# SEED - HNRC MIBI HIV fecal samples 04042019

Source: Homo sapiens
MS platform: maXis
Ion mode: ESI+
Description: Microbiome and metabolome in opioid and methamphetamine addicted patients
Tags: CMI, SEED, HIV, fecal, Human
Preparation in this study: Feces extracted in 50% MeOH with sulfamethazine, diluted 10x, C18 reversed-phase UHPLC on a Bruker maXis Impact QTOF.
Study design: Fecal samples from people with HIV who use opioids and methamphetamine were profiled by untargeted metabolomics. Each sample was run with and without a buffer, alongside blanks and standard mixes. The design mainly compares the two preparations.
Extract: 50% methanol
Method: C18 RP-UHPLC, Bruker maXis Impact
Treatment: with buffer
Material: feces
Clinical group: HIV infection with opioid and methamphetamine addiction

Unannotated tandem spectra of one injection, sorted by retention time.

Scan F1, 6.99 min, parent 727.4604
'726.3831': 1
'727.2604': 1
'727.4605': 100

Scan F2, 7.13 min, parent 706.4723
'87.0449': 69
'121.0672': 24
'133.0867': 44
'147.0819': 28
'177.1149': 33
'233.1915': 69
'277.2175': 100
'691.4442': 27
'706.4660': 78

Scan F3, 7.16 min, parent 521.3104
'104.1087': 5
'128.9562': 5
'184.0757': 24
'185.0795': 4
'479.3487': 6
'480.3518': 6
'518.3780': 5
'519.3303': 29
'521.3101': 100

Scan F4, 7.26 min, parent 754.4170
'130.0340': 1
'225.0775': 1
'233.1896': 2
'695.4398': 1
'750.4772': 1
'751.4791': 2
'752.4731': 1
'754.4174': 100

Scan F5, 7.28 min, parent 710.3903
'86.0067': 1
'89.0627': 1
'133.0852': 1
'233.1939': 1
'271.1497': 1
'277.2178': 1
'343.2258': 1
'651.4076': 1
'652.4170': 1
'707.4471': 2
'708.4638': 1
'710.3900': 100

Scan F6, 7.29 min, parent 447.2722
'154.0609': 3
'447.2725': 100

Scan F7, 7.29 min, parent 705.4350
'86.0077': 36
'89.0592': 10
'121.0665': 20
'128.9537': 9
'130.0344': 51
'133.0857': 11
'147.0829': 9
'165.0910': 28
'174.0598': 100
'177.1147': 12
'209.1161': 21
'218.0849': 53
'233.1896': 60
'234.1956': 10
'259.2097': 16
'262.1176': 22
'263.1143': 12
'277.2171': 75
'278.2184': 19
'306.1418': 11
'651.3959': 15
'705.4299': 51

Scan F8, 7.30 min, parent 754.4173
'181.1205': 2
'233.1917': 2
'277.2156': 4
'750.4860': 3
'751.4717': 7
'752.4547': 2
'754.4158': 100

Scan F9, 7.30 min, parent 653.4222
'651.4098': 12
'653.4245': 100

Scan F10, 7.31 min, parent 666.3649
'121.0652': 1
'133.0864': 1
'174.0598': 1
'233.1917': 1
'607.3822': 3
'608.3828': 1
'663.4296': 2
'664.4556': 1
'666.3648': 100

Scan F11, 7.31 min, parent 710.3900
'277.2178': 1
'359.2189': 1
'502.2614': 1
'651.4062': 2
'707.4524': 5
'708.3869': 2
'708.4759': 1
'710.3910': 100

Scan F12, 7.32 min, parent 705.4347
'86.0077': 24
'121.0644': 27
'130.0332': 70
'133.0867': 23
'147.0814': 30
'165.0893': 30
'174.0581': 75
'218.0855': 44
'233.1877': 90
'262.1101': 33
'277.2189': 100
'502.2659': 28
'520.2620': 21
'644.0081': 20
'703.3883': 19
'705.4355': 67

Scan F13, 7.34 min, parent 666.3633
'133.0862': 2
'218.0861': 1
'233.1901': 1
'234.1978': 1
'269.0463': 1
'277.2176': 1
'607.3790': 4
'608.3878': 1
'663.4152': 2
'666.3639': 100

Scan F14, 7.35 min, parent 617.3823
'86.0080': 11
'121.0665': 4
'130.0332': 12
'133.0878': 4
'147.0805': 4
'165.0914': 8
'174.0597': 16
'233.1917': 11
'247.9306': 4
'262.1086': 4
'274.9322': 5
'277.2184': 9
'287.9501': 4
'289.9436': 8
'290.9233': 6
'291.9383': 4
'306.1456': 3
'329.9619': 4
'331.9555': 9
'333.9481': 4
'351.9610': 6
'393.9697': 15
'413.9788': 14
'414.9560': 3
'415.9720': 12
'455.9893': 21
'457.9825': 6
'475.9918': 16
'477.9895': 27
'488.2281': 3
'493.9978': 4
'520.0024': 4
'540.0067': 100
'558.0191': 32
'563.3603': 3
'617.3824': 3

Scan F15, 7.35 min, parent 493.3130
'491.2951': 11
'493.3136': 100

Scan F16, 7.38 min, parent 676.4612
'101.0610': 100
'121.0653': 8
'165.0927': 12
'233.1402': 12
'233.1909': 30
'277.2181': 33
'278.2185': 9
'674.0627': 8
'676.4589': 59

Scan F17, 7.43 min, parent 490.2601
'317.1953': 1
'378.1403': 2
'431.2771': 5
'432.2775': 4
'487.3611': 4
'488.3652': 1
'490.2604': 100

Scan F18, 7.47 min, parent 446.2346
'387.2637': 5
'443.3319': 11
'444.3372': 5
'446.2361': 100

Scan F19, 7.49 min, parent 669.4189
'667.4406': 76
'669.4197': 100

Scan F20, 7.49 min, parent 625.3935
'393.9731': 4
'477.9887': 5
'540.0059': 13
'558.0189': 4
'622.0284': 100
'623.0316': 24
'623.4132': 3
'625.3936': 5

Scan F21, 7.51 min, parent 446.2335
'131.0873': 6
'135.1164': 6
'165.0959': 6
'446.2326': 100

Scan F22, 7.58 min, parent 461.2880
'142.0634': 4
'161.1348': 5
'207.0343': 5
'223.0658': 10
'225.0432': 16
'281.0535': 9
'299.0620': 8
'300.0624': 6
'301.0591': 6
'461.2883': 100

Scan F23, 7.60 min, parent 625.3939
'393.9726': 3
'477.9892': 5
'540.0051': 11
'558.0146': 5
'622.0286': 100
'623.0316': 25
'625.3943': 4

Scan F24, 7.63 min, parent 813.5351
'184.0773': 3
'813.5342': 100

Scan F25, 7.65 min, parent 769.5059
'769.3912': 2
'769.5061': 100

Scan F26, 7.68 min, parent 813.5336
'810.5608': 3
'813.5334': 100

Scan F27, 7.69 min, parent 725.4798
'725.4803': 100

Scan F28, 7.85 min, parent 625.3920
'393.9721': 4
'475.9963': 3
'477.9919': 4
'540.0069': 14
'558.0158': 3
'622.0283': 100
'623.0308': 27
'625.3934': 5

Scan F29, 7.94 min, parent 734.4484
'133.0878': 3
'731.4348': 4
'734.4478': 100

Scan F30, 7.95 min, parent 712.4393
'131.0708': 5
'133.0870': 10
'177.1134': 4
'696.6097': 3
'709.4709': 2
'710.4477': 2
'712.4370': 100
